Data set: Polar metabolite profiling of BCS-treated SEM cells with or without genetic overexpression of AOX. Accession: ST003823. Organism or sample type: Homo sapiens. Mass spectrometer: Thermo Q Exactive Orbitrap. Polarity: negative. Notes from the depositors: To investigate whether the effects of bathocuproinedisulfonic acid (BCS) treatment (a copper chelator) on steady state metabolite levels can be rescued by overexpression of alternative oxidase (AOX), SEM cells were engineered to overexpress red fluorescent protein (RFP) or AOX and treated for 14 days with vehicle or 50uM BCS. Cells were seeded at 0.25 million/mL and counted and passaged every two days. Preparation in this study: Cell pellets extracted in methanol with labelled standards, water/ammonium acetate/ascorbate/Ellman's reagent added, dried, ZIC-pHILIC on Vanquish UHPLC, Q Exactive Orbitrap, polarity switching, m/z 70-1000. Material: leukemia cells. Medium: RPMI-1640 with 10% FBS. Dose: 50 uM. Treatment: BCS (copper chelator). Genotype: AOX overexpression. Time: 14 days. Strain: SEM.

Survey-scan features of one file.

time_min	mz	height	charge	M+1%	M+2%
8.36	378.036	1.2e5	-	-	-
8.36	138.015	1.1e5	-	-	-
8.36	135.945	1.0e5	-	-	-
8.36	132.868	1.0e5	-	-	-
8.36	296.015	8.3e4	-	-	-
8.36	191.039	7.6e4	-	-	-
8.36	84.009	7.5e4	-	-	-
8.36	148.994	6.9e4	-	-	-
8.36	393.037	6.2e4	-	-	-
8.36	314.025	5.8e4	-	-	-
8.38	305.015	1.0e5	-	-	-
8.38	88.004	4.8e5	-	-	-
8.38	405.028	1.4e5	-	-	-
8.38	361.022	1.1e5	-	-	-
8.38	358.016	8.5e4	1	31	-
8.41	157.051	1.3e5	-	-	-
8.41	397.043	7.1e4	-	-	-
8.41	297.023	6.3e4	-	-	-
8.43	351.020	5.2e4	-	-	-
8.43	230.986	5.1e4	-	-	-
8.46	664.120	1.3e5	-	-	-
8.46	226.018	1.3e5	-	-	-
8.46	199.098	1.1e5	-	-	-
8.46	137.024	1.0e5	-	-	-
8.46	123.902	6.9e4	-	-	-
8.46	200.174	6.3e4	-	-	-
8.46	235.061	5.5e4	-	-	-
8.48	380.064	1.5e5	-	-	-
8.48	123.015	1.1e5	-	-	-
8.48	201.113	9.7e4	-	-	-
8.48	134.046	8.7e4	-	-	-
8.48	297.883	8.1e4	-	-	-
8.48	172.025	6.0e4	-	-	-
8.48	220.147	5.3e4	-	-	-
8.51	139.985	4.3e5	-	-	-
8.51	293.176	3.1e5	-	-	-
8.51	166.054	2.9e5	-	-	-
8.51	143.071	2.0e5	-	-	-
8.51	249.150	1.3e5	-	-	-
8.51	215.033	1.1e5	-	-	-
8.51	113.061	7.9e4	-	-	-
8.51	578.949	7.6e4	-	-	-
8.51	207.023	5.7e4	-	-	-
8.51	100.986	5.3e4	-	-	-
8.51	167.038	5.2e4	-	-	-
8.53	295.885	8.5e4	-	-	-
8.53	546.958	6.0e4	1	57	-
8.53	562.954	5.6e4	-	-	-
8.53	110.025	2.1e5	-	-	-
8.53	146.025	8.7e4	-	-	-
8.53	372.971	8.3e4	-	-	-
8.53	390.982	8.0e4	-	-	-
8.53	99.045	7.4e4	-	-	-
8.53	231.051	6.0e4	-	-	-
8.53	305.051	5.9e4	-	-	-
8.53	219.015	5.8e4	-	-	-
8.56	199.170	4.7e5	-	-	-
8.56	327.057	7.4e4	-	-	-
8.56	135.045	6.2e4	-	-	-
8.56	189.077	5.2e4	-	-	-
8.56	81.046	5.1e4	-	-	-
8.58	380.066	9.9e5	-	-	-
8.58	334.046	7.1e5	-	-	-
8.58	381.049	7.0e5	-	-	-
8.58	408.061	4.4e5	-	-	-
8.58	259.986	3.4e5	-	-	-
8.58	307.048	3.3e5	-	-	-
8.58	379.069	2.8e5	-	-	-
8.58	362.993	2.5e5	-	-	-
8.58	426.070	2.4e5	-	-	-
8.58	378.050	2.0e5	-	-	-
8.58	260.992	1.9e5	-	-	-
8.58	362.041	1.8e5	-	-	-
8.58	275.013	1.7e5	-	-	-
8.58	426.937	1.7e5	-	-	-
8.58	351.039	1.5e5	-	-	-
8.58	406.044	1.4e5	-	-	-
8.58	390.049	1.4e5	-	-	-
8.58	320.999	1.3e5	-	-	-
8.58	427.053	1.2e5	-	-	-
8.58	350.976	1.2e5	-	-	-
8.58	407.063	1.1e5	-	-	-
8.58	309.047	1.1e5	-	-	-
8.58	245.041	1.0e5	-	-	-
8.58	291.036	9.9e4	-	-	-
8.58	424.055	6.8e4	-	-	-
8.58	375.038	6.5e4	-	-	-
8.58	410.046	6.3e4	-	-	-
8.59	112.988	8.1e5	-	-	-
8.59	80.965	5.7e5	-	-	-
8.59	155.000	3.0e5	-	-	-
8.59	254.015	1.4e5	-	-	-
8.59	198.986	1.1e5	-	-	-
8.59	200.020	1.0e5	-	-	-
8.59	108.004	9.6e4	-	-	-
8.59	129.030	9.5e4	-	-	-
8.59	114.056	8.3e4	-	-	-
8.59	159.103	7.8e4	-	-	-
8.59	162.041	6.7e4	-	-	-
8.59	109.041	6.3e4	-	-	-
8.59	122.033	6.2e4	-	-	-
8.59	464.991	5.3e4	-	-	-
8.59	201.077	5.2e4	-	-	-
8.59	153.092	5.2e4	-	-	-
8.61	423.039	8.8e4	-	-	-
8.61	348.029	7.4e4	-	-	-
8.61	143.108	9.0e5	-	-	-
8.61	151.004	1.3e5	-	-	-
8.61	197.977	1.1e5	-	-	-
8.61	118.041	8.7e4	-	-	-
8.61	561.970	8.7e4	-	-	-
8.61	155.035	7.1e4	-	-	-
8.61	166.999	6.7e4	-	-	-
8.61	100.004	5.8e4	-	-	-
8.61	197.913	5.1e4	-	-	-
8.64	118.051	6.4e5	-	-	-
8.64	308.099	2.3e5	-	-	-
8.64	323.062	1.5e5	-	-	-
8.64	201.982	1.3e5	-	-	-
8.64	173.082	1.1e5	-	-	-
8.64	215.056	8.3e4	-	-	-
8.64	152.981	7.3e4	-	-	-
8.64	125.061	6.8e4	-	-	-
8.64	96.009	6.0e4	-	-	-
8.64	174.017	5.6e4	-	-	-
8.64	198.060	5.3e4	-	-	-
8.64	129.014	5.0e4	-	-	-
8.66	441.049	5.1e4	-	-	-
8.66	130.051	4.2e5	-	-	-
8.66	123.061	3.9e5	-	-	-
8.66	127.999	2.0e5	-	-	-
8.66	150.002	1.2e5	-	-	-
8.66	143.035	1.2e5	-	-	-
8.66	123.009	1.2e5	-	-	-
8.66	137.036	1.1e5	-	-	-
8.66	125.024	1.0e5	-	-	-
8.66	233.067	6.8e4	-	-	-
8.66	564.953	6.3e4	-	-	-
8.66	343.029	6.3e4	-	-	-
8.66	168.984	6.0e4	-	-	-
8.66	74.025	5.4e4	-	-	-
8.68	413.076	8.4e4	-	-	-
8.69	76.970	3.3e5	-	-	-
8.69	227.202	2.3e5	1	18	-
8.69	239.060	1.7e5	-	-	-
8.69	387.078	1.0e5	-	-	-
8.69	173.045	7.8e4	-	-	-
8.69	164.985	6.7e4	-	-	-
8.69	399.023	5.2e4	-	-	-
8.71	337.058	2.2e5	-	-	-
8.71	395.065	2.1e5	-	-	-
8.71	379.050	8.2e4	-	-	-
8.71	142.999	1.1e6	-	-	-
8.71	338.078	1.1e6	-	-	-
8.71	383.064	8.6e5	1	14	-
8.71	357.068	7.9e5	-	-	-
8.71	369.085	6.5e5	1	15	3
8.71	171.139	4.5e5	-	-	-
8.71	382.080	3.5e5	-	-	-
8.71	353.054	2.8e5	-	-	-
8.71	563.949	2.5e5	-	-	-
8.71	380.065	2.2e5	-	-	-
8.71	368.089	1.8e5	-	-	-
8.71	269.014	1.6e5	-	-	-
8.71	211.001	1.4e5	-	-	-
8.71	311.062	1.2e5	-	-	-
8.71	197.996	1.1e5	-	-	-
8.71	317.049	1.1e5	-	-	-
8.71	197.994	9.5e4	-	-	-
8.71	353.071	8.8e4	-	-	-
8.71	353.089	8.3e4	-	-	-
8.71	336.062	7.0e4	-	-	-
8.71	394.067	6.1e4	-	-	-
8.71	197.055	5.9e4	-	-	-
8.71	149.024	5.8e4	-	-	-
8.73	309.063	1.4e5	-	-	-
8.73	346.992	6.4e4	-	-	-
8.74	220.179	3.9e5	-	-	-
8.74	223.028	2.3e5	-	-	-
8.74	203.020	2.2e5	-	-	-
8.74	364.069	1.6e5	-	-	-
8.74	170.008	1.5e5	-	-	-
8.74	375.078	1.2e5	-	-	-
8.74	98.025	1.2e5	-	-	-
8.74	358.071	1.0e5	-	-	-
8.74	361.039	7.3e4	-	-	-
8.74	177.040	5.7e4	-	-	-
8.74	211.134	5.1e4	-	-	-
8.76	448.019	2.1e5	1	18	-
8.76	112.988	1.1e6	-	-	-
8.76	121.029	7.8e5	-	-	-
8.76	163.073	6.6e5	-	-	-
8.76	255.992	4.4e5	-	-	-
8.76	154.062	4.2e5	-	-	-
8.76	257.981	2.9e5	1	14	15
8.76	382.066	2.2e5	-	-	-
8.76	430.009	1.9e5	-	-	-
8.76	138.015	1.8e5	-	-	-
8.76	241.217	1.2e5	-	-	-
8.76	127.076	1.1e5	-	-	-
